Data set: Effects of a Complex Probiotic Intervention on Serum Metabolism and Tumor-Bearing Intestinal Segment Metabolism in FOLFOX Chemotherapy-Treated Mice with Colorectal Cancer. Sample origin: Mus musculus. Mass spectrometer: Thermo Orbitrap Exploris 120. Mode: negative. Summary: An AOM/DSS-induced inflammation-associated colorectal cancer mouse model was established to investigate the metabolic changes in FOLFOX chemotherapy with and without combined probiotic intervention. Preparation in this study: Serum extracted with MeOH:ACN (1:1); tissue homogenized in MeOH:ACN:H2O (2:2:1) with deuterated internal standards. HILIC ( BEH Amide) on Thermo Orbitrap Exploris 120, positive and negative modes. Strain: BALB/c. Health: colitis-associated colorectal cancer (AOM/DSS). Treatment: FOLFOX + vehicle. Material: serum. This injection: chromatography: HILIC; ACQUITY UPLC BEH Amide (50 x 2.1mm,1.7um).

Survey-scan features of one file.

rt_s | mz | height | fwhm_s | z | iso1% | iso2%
278 | 205.035 | 4.2e4 | 21 | - | - | -
278 | 1088.900 | 3.7e4 | 19 | - | - | -
278 | 870.817 | 2.4e4 | 5 | - | - | -
278 | 116.928 | 8.4e4 | 22 | - | - | -
278 | 1088.650 | 6.6e4 | 8 | - | - | -
278 | 1088.776 | 4.1e4 | 10 | - | - | -
278 | 870.619 | 2.4e4 | 7 | - | - | -
279 | 1088.524 | 3.6e4 | 7 | - | - | -
279 | 306.856 | 2.8e4 | 19 | - | - | -
280 | 967.799 | 4.1e4 | 21 | - | - | -
280 | 967.910 | 3.6e4 | 16 | - | - | -
280 | 418.906 | 3.0e4 | 19 | - | - | -
280 | 155.065 | 2.6e4 | 42 | - | - | -
280 | 176.043 | 2.6e4 | 23 | - | - | -
281 | 274.140 | 6.3e4 | 8 | - | - | -
281 | 968.021 | 3.6e4 | 9 | - | - | -
281 | 426.083 | 3.2e4 | 18 | - | - | -
282 | 824.250 | 5.6e4 | 4 | 2 | 82 | -
282 | 368.058 | 4.5e4 | 21 | - | - | -
282 | 236.064 | 3.8e4 | 29 | - | - | -
284 | 967.466 | 4.8e4 | 10 | - | - | -
284 | 960.966 | 3.6e4 | 5 | 2 | 114 | -
284 | 447.061 | 2.7e4 | 12 | - | - | -
285 | 133.014 | 8.6e5 | 8 | - | - | -
285 | 141.016 | 8.0e5 | 8 | - | - | -
285 | 154.062 | 3.6e5 | 43 | - | - | -
285 | 425.079 | 1.7e5 | 16 | - | - | -
285 | 611.143 | 4.6e4 | 18 | - | - | -
285 | 118.998 | 3.1e4 | 39 | - | - | -
285 | 381.008 | 2.6e4 | 38 | - | - | -
287 | 967.577 | 4.6e4 | 13 | - | - | -
288 | 270.002 | 5.0e4 | 38 | - | - | -
288 | 116.928 | 9.8e4 | 6 | - | - | -
288 | 213.085 | 4.2e4 | 10 | - | - | -
289 | 146.965 | 8.9e5 | 8 | - | - | -
289 | 216.059 | 3.2e4 | 10 | - | - | -
290 | 294.992 | 1.1e5 | 34 | - | - | -
290 | 356.170 | 6.0e4 | 50 | - | - | -
290 | 293.996 | 3.2e4 | 33 | - | - | -
290 | 191.028 | 2.4e4 | 20 | - | - | -
291 | 111.008 | 9.8e4 | 42 | - | - | -
292 | 141.016 | 6.7e5 | 9 | - | - | -
292 | 131.082 | 1.4e5 | 17 | - | - | -
292 | 255.107 | 9.6e4 | 27 | 1 | 10 | -
292 | 258.081 | 5.0e4 | 22 | - | - | -
292 | 967.688 | 4.4e4 | 11 | - | - | -
292 | 305.047 | 2.6e4 | 17 | - | - | -
294 | 1089.027 | 3.2e4 | 2 | - | - | -
294 | 174.107 | 2.9e4 | 18 | - | - | -
294 | 337.109 | 2.5e4 | 19 | - | - | -
294 | 174.946 | 3.5e4 | 31 | - | - | -
295 | 146.965 | 1.1e6 | 9 | - | - | -
296 | 173.104 | 4.0e5 | 20 | - | - | -
296 | 320.046 | 5.7e4 | 23 | - | - | -
296 | 307.150 | 4.2e4 | 24 | - | - | -
296 | 341.191 | 3.0e4 | 12 | - | - | -
296 | 328.026 | 2.8e4 | 40 | - | - | -
297 | 398.122 | 1.0e5 | 24 | 1 | 18 | -
297 | 496.159 | 2.4e4 | 22 | - | - | -
297 | 330.031 | 7.8e4 | 27 | 1 | 14 | -
298 | 145.098 | 4.4e5 | 7 | 1 | 7 | -
298 | 101.024 | 1.9e5 | 3 | - | - | -
298 | 230.075 | 9.5e4 | 26 | - | - | -
298 | 249.986 | 3.3e4 | 25 | - | - | -
298 | 236.004 | 2.5e4 | 53 | - | - | -
299 | 227.100 | 9.6e4 | 26 | - | - | -
299 | 319.062 | 9.3e4 | 20 | - | - | -
299 | 348.041 | 6.2e4 | 29 | 1 | 19 | -
300 | 313.185 | 3.0e4 | 16 | - | - | -
300 | 469.160 | 2.5e4 | 24 | - | - | -
300 | 278.000 | 5.7e5 | 33 | - | - | -
300 | 373.896 | 1.3e5 | 24 | - | - | -
300 | 307.956 | 6.4e4 | 25 | - | - | -
301 | 355.977 | 2.5e5 | 24 | 1 | 19 | 10
301 | 101.024 | 2.2e5 | 17 | 1 | 5 | -
301 | 237.950 | 1.5e5 | 49 | - | - | -
301 | 325.966 | 1.5e5 | 23 | 1 | 17 | 12
301 | 295.919 | 1.4e5 | 31 | - | - | -
301 | 96.969 | 9.8e4 | 29 | - | - | -
301 | 403.943 | 6.1e4 | 22 | - | - | -
301 | 433.954 | 5.3e4 | 23 | - | - | -
301 | 279.996 | 4.0e4 | 28 | - | - | -
302 | 88.988 | 3.1e5 | 8 | - | - | -
302 | 116.928 | 1.2e5 | 14 | - | - | -
302 | 278.999 | 5.7e4 | 30 | 1 | 20 | -
302 | 248.988 | 4.8e4 | 23 | - | - | -
302 | 374.895 | 3.1e4 | 28 | - | - | -
303 | 385.933 | 3.0e4 | 24 | - | - | -
303 | 178.972 | 2.4e4 | 28 | - | - | -
304 | 166.983 | 1.2e5 | 48 | - | - | -
304 | 154.947 | 7.1e4 | 51 | - | - | -
304 | 244.960 | 4.3e4 | 31 | - | - | -
305 | 247.989 | 4.0e5 | 29 | - | - | -
306 | 296.919 | 2.9e4 | 31 | - | - | -
307 | 239.870 | 3.4e4 | 24 | - | - | -
308 | 235.953 | 2.1e6 | 45 | - | - | -
308 | 315.926 | 2.0e5 | 35 | - | - | -
308 | 237.870 | 5.5e4 | 31 | - | - | -
309 | 313.930 | 1.8e6 | 34 | - | - | -
309 | 391.907 | 5.3e5 | 28 | 1 | 22 | -
309 | 314.929 | 3.1e5 | 34 | - | - | -
309 | 236.952 | 2.6e5 | 46 | 1 | 17 | -
309 | 311.901 | 2.6e4 | 18 | - | - | -
309 | 141.016 | 5.9e5 | 4 | - | - | -
309 | 88.988 | 2.7e5 | 2 | 1 | 4 | -
309 | 173.957 | 1.0e5 | 50 | 1 | 18 | -
309 | 238.869 | 6.3e4 | 27 | - | - | -
309 | 236.869 | 3.4e4 | 32 | - | - | -
309 | 292.944 | 2.9e4 | 33 | - | - | -
309 | 288.908 | 2.6e4 | 19 | - | - | -
309 | 234.913 | 2.5e4 | 24 | - | - | -
310 | 172.957 | 8.8e5 | 51 | - | - | -
310 | 232.978 | 1.3e5 | 41 | - | - | -
310 | 227.004 | 8.7e4 | 38 | - | - | -
310 | 372.970 | 5.9e4 | 17 | 1 | 18 | -
310 | 284.919 | 3.9e4 | 22 | 1 | 26 | -
310 | 304.927 | 3.7e4 | 28 | - | - | -
310 | 309.855 | 3.7e4 | 15 | - | - | -
310 | 283.256 | 3.4e4 | 28 | - | - | -
310 | 242.872 | 3.0e4 | 28 | - | - | -
311 | 396.864 | 2.5e4 | 30 | - | - | -
312 | 292.890 | 1.6e5 | 26 | - | - | -
312 | 350.859 | 1.6e5 | 37 | 1 | 29 | 16
312 | 116.928 | 1.3e5 | 13 | - | - | -
312 | 208.934 | 1.2e5 | 40 | - | - | -
312 | 310.901 | 1.1e5 | 23 | - | - | -
312 | 469.884 | 9.6e4 | 20 | 1 | 22 | -
312 | 340.930 | 8.7e4 | 13 | - | - | -
312 | 196.903 | 8.3e4 | 51 | - | - | -
312 | 393.903 | 8.0e4 | 27 | 1 | 22 | -
312 | 233.923 | 6.6e4 | 30 | - | - | -
312 | 174.954 | 6.1e4 | 52 | - | - | -
312 | 286.910 | 5.8e4 | 23 | - | - | -
312 | 210.931 | 5.6e4 | 34 | - | - | -
312 | 444.903 | 5.1e4 | 16 | 1 | 24 | -
312 | 370.867 | 4.9e4 | 21 | 1 | 26 | -
312 | 234.921 | 4.6e4 | 38 | - | - | -
312 | 428.837 | 3.8e4 | 16 | 1 | 36 | -
312 | 254.960 | 3.8e4 | 44 | - | - | -
312 | 426.893 | 2.8e4 | 12 | - | - | -
313 | 194.905 | 1.8e6 | 54 | - | - | -
313 | 141.016 | 6.1e5 | 3 | - | - | -
313 | 232.924 | 4.1e5 | 41 | - | - | -
313 | 88.988 | 2.9e5 | 7 | - | - | -
313 | 195.905 | 2.8e5 | 54 | 1 | 8 | -
313 | 192.911 | 8.5e4 | 54 | - | - | -
313 | 240.870 | 7.6e4 | 35 | - | - | -
313 | 761.580 | 5.9e4 | 7 | 1 | 47 | 27
313 | 234.871 | 5.0e4 | 24 | - | - | -
313 | 256.960 | 4.1e4 | 33 | - | - | -
313 | 390.832 | 3.2e4 | 19 | - | - | -
313 | 388.831 | 2.8e4 | 20 | - | - | -
313 | 176.894 | 2.6e4 | 14 | - | - | -
313 | 387.832 | 2.4e4 | 16 | - | - | -
313 | 789.612 | 2.6e4 | 6 | - | - | -
314 | 885.547 | 9.8e4 | 6 | 1 | 60 | 20
315 | 334.896 | 3.9e4 | 26 | - | - | -
315 | 337.897 | 3.6e4 | 37 | - | - | -
315 | 281.239 | 2.9e4 | 4 | - | - | -
316 | 293.890 | 3.6e4 | 22 | - | - | -
316 | 256.919 | 3.5e4 | 43 | - | - | -
317 | 336.898 | 1.4e5 | 45 | - | - | -
321 | 871.688 | 2.4e4 | 12 | - | - | -
322 | 360.932 | 2.4e4 | 33 | - | - | -
326 | 141.016 | 3.8e5 | 19 | - | - | -
328 | 88.988 | 4.7e4 | 7 | - | - | -
329 | 538.860 | 2.8e4 | 30 | - | - | -
329 | 419.901 | 2.4e4 | 34 | - | - | -
331 | 94.980 | 1.2e5 | 11 | - | - | -
332 | 418.901 | 6.8e4 | 37 | - | - | -
332 | 254.881 | 2.8e4 | 33 | - | - | -
332 | 252.883 | 2.8e4 | 32 | - | - | -
332 | 434.874 | 3.3e4 | 36 | 1 | 34 | 23
334 | 274.879 | 7.6e4 | 45 | - | - | -
334 | 270.888 | 4.3e4 | 31 | - | - | -
336 | 272.882 | 7.2e5 | 45 | - | - | -
338 | 273.882 | 1.6e5 | 44 | - | - | -
338 | 112.955 | 2.5e4 | 9 | - | - | -
343 | 146.965 | 1.0e6 | 21 | - | - | -
343 | 94.980 | 2.6e5 | 13 | - | - | -
347 | 146.965 | 1.2e6 | 4 | - | - | -
352 | 119.017 | 1.1e5 | 16 | - | - | -
355 | 146.965 | 1.8e6 | 7 | - | - | -
